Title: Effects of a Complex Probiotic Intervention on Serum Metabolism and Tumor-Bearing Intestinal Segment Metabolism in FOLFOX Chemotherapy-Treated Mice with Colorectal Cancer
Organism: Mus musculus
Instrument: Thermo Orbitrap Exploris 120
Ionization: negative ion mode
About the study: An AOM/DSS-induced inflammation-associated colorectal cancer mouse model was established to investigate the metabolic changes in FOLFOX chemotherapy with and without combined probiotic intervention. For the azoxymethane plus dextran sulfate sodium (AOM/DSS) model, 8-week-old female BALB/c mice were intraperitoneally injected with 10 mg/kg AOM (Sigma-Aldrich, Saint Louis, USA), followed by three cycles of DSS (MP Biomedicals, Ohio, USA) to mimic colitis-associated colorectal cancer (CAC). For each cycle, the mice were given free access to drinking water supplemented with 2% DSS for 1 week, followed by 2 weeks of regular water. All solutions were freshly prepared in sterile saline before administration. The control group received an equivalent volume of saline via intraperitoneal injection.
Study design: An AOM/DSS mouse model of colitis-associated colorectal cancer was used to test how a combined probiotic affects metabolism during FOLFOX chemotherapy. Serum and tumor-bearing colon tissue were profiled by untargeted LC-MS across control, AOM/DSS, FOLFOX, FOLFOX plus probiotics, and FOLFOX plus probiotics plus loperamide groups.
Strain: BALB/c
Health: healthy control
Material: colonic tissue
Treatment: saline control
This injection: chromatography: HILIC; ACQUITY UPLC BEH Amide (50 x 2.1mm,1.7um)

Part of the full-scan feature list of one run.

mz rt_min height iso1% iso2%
520.256 1.76 2.9e5 - -
1043.701 1.76 2.4e5 - -
350.107 1.76 1.8e5 - -
652.344 1.76 1.6e5 - -
164.056 1.76 1.6e5 - -
544.300 1.77 1.3e6 39 -
953.632 1.77 1.0e6 57 -
560.273 1.77 8.7e5 29 -
740.369 1.77 7.4e5 46 -
485.090 1.77 6.9e5 23 -
951.617 1.77 6.8e5 71 -
366.134 1.77 5.5e5 - -
434.237 1.77 5.2e5 - -
347.108 1.77 4.8e5 - -
947.584 1.77 3.7e5 - -
134.047 1.77 3.6e5 - -
742.383 1.77 3.6e5 - -
115.575 1.77 3.4e5 - -
963.559 1.77 2.7e5 - -
294.077 1.77 2.7e5 - -
706.366 1.77 2.7e5 - -
550.350 1.77 2.6e5 - -
642.358 1.77 2.4e5 - -
641.347 1.77 2.3e5 - -
360.158 1.77 2.0e5 - -
114.056 1.77 1.9e5 - -
104.034 1.77 1.8e5 - -
98.030 1.77 1.5e5 - -
656.337 1.78 1.9e6 35 8
727.411 1.78 1.5e6 35 -
527.309 1.78 1.2e6 - -
655.355 1.78 6.5e5 - -
225.016 1.78 6.4e5 - -
909.546 1.78 6.2e5 - -
224.032 1.78 5.0e5 - -
109.040 1.78 4.8e5 - -
275.022 1.78 4.1e5 - -
135.980 1.78 4.0e5 - -
423.153 1.78 3.6e5 - -
295.061 1.78 3.3e5 - -
484.280 1.78 3.2e5 - -
907.528 1.78 2.8e5 - -
965.634 1.78 2.2e5 - -
529.311 1.78 2.2e5 - -
103.069 1.78 2.1e5 - -
459.100 1.78 1.8e5 - -
878.494 1.78 1.5e5 - -
392.118 1.79 6.4e5 - -
939.617 1.79 6.4e5 55 -
636.312 1.79 6.0e5 39 -
474.296 1.79 5.0e5 - -
1017.685 1.79 5.0e5 64 -
98.395 1.79 4.1e5 - -
72.703 1.79 2.7e5 - -
987.582 1.79 2.3e5 - -
638.328 1.79 2.2e5 - -
74.024 1.79 2.0e5 - -
80.600 1.79 1.7e5 - -
102.957 1.79 1.7e5 - -
551.084 1.79 1.6e5 - -
201.112 1.79 1.6e5 - -
653.339 1.80 1.9e6 - -
562.221 1.80 7.2e5 36 -
640.343 1.80 6.1e5 - -
115.575 1.80 4.2e5 - -
102.845 1.80 3.9e5 - -
513.292 1.80 2.3e5 - -
642.323 1.80 2.3e5 - -
380.140 1.80 2.3e5 - -
78.959 1.80 1.8e5 - -
180.999 1.81 1.7e6 - -
473.115 1.81 1.6e6 - -
923.585 1.81 1.5e6 70 -
913.603 1.81 1.5e6 40 -
247.111 1.81 1.3e6 - -
293.175 1.81 1.0e6 22 -
524.333 1.81 9.5e5 - -
881.515 1.81 7.8e5 53 -
652.307 1.81 7.2e5 - -
190.017 1.81 6.8e5 - -
673.320 1.81 5.5e5 - -
536.334 1.81 5.2e5 - -
367.098 1.81 5.1e5 - -
109.071 1.81 3.8e5 - -
205.028 1.81 3.7e5 - -
227.066 1.81 2.5e5 - -
598.357 1.81 2.4e5 - -
937.544 1.81 2.3e5 - -
99.955 1.82 7.4e5 - -
155.020 1.82 4.9e5 - -
149.996 1.82 4.0e5 - -
921.569 1.82 3.7e5 89 -
100.066 1.82 3.1e5 - -
723.380 1.82 3.0e5 - -
211.014 1.82 2.5e5 - -
911.584 1.82 2.5e5 - -
651.323 1.82 2.5e5 - -
523.276 1.82 2.3e5 - -
305.238 1.82 1.7e5 - -
358.197 1.82 1.7e5 - -
627.323 1.84 2.1e6 - -
602.329 1.84 2.0e6 26 -
834.525 1.84 1.3e6 51 -
887.590 1.84 1.1e6 50 -
810.526 1.84 1.1e6 50 15
97.064 1.84 9.8e5 - -
109.071 1.84 5.8e5 - -
626.294 1.84 3.9e5 - -
119.034 1.84 3.5e5 - -
345.034 1.84 2.6e5 - -
680.344 1.84 2.4e5 - -
332.037 1.84 2.2e5 - -
99.020 1.84 2.1e5 - -
133.050 1.84 1.6e5 - -
250.950 1.85 1.5e6 - -
275.008 1.85 1.3e6 - -
130.014 1.85 9.2e5 - -
600.313 1.85 7.9e5 32 -
536.207 1.85 7.2e5 41 -
695.343 1.85 5.8e5 - -
97.176 1.85 5.2e5 - -
115.998 1.85 4.3e5 - -
521.297 1.85 4.1e5 - -
356.170 1.85 3.0e5 - -
421.192 1.85 2.3e5 - -
243.001 1.85 2.0e5 - -
254.005 1.85 1.7e5 - -
362.049 1.86 2.0e6 11 -
518.284 1.86 1.3e6 30 -
871.555 1.86 1.1e6 54 -
534.258 1.86 9.4e5 - -
236.041 1.86 8.7e5 - -
392.032 1.86 8.6e5 - -
895.552 1.86 7.9e5 59 -
647.305 1.86 7.1e5 35 -
250.057 1.86 5.9e5 - -
159.029 1.86 5.3e5 - -
911.525 1.86 4.9e5 42 -
349.098 1.86 4.2e5 - -
458.265 1.86 3.9e5 - -
120.969 1.86 3.8e5 - -
210.003 1.86 3.7e5 - -
180.077 1.86 3.3e5 - -
72.993 1.86 2.8e5 - -
242.006 1.86 2.5e5 - -
350.057 1.86 2.5e5 - -
283.254 1.86 2.4e5 - -
286.049 1.86 2.2e5 - -
255.046 1.86 2.1e5 - -
277.050 1.86 2.1e5 - -
321.049 1.87 2.0e6 - -
610.296 1.87 1.9e6 35 -
224.067 1.87 1.3e6 - -
521.259 1.87 1.1e6 21 -
845.539 1.87 1.1e6 - -
626.267 1.87 9.4e5 - -
959.643 1.87 9.0e5 58 -
488.089 1.87 8.2e5 - -
510.318 1.87 7.9e5 - -
330.023 1.87 6.6e5 - -
261.054 1.87 5.9e5 - -
414.125 1.87 5.3e5 - -
806.516 1.87 4.8e5 - -
112.051 1.87 4.4e5 - -
622.442 1.87 4.4e5 - -
788.541 1.87 4.3e5 75 -
833.514 1.87 4.1e5 - -
405.203 1.87 3.6e5 - -
630.361 1.87 3.4e5 - -
276.036 1.87 3.3e5 - -
158.082 1.87 3.2e5 - -
786.526 1.87 3.2e5 - -
474.119 1.87 3.1e5 - -
580.251 1.87 2.9e5 - -
169.061 1.87 2.9e5 - -
268.030 1.87 2.4e5 - -
957.626 1.87 2.2e5 - -
126.030 1.87 2.1e5 - -
290.019 1.87 2.0e5 - -
171.040 1.87 1.9e5 - -
215.018 1.87 1.8e5 - -
674.387 1.88 1.7e6 33 -
325.040 1.88 1.1e6 - -
325.105 1.88 9.8e5 - -
646.356 1.88 8.3e5 36 -
931.612 1.88 5.3e5 - -
349.075 1.88 4.4e5 - -
241.046 1.88 3.2e5 - -
308.000 1.88 2.7e5 - -
395.032 1.88 2.5e5 - -
239.076 1.88 1.8e5 - -
612.386 1.89 1.8e6 - -
676.330 1.89 1.7e6 - -
352.123 1.89 1.6e6 - -
281.050 1.89 1.5e6 - -
441.088 1.89 1.3e6 - -
263.039 1.89 1.1e6 - -
790.433 1.89 1.1e6 - -
280.066 1.89 9.7e5 - -
690.346 1.89 9.4e5 39 -
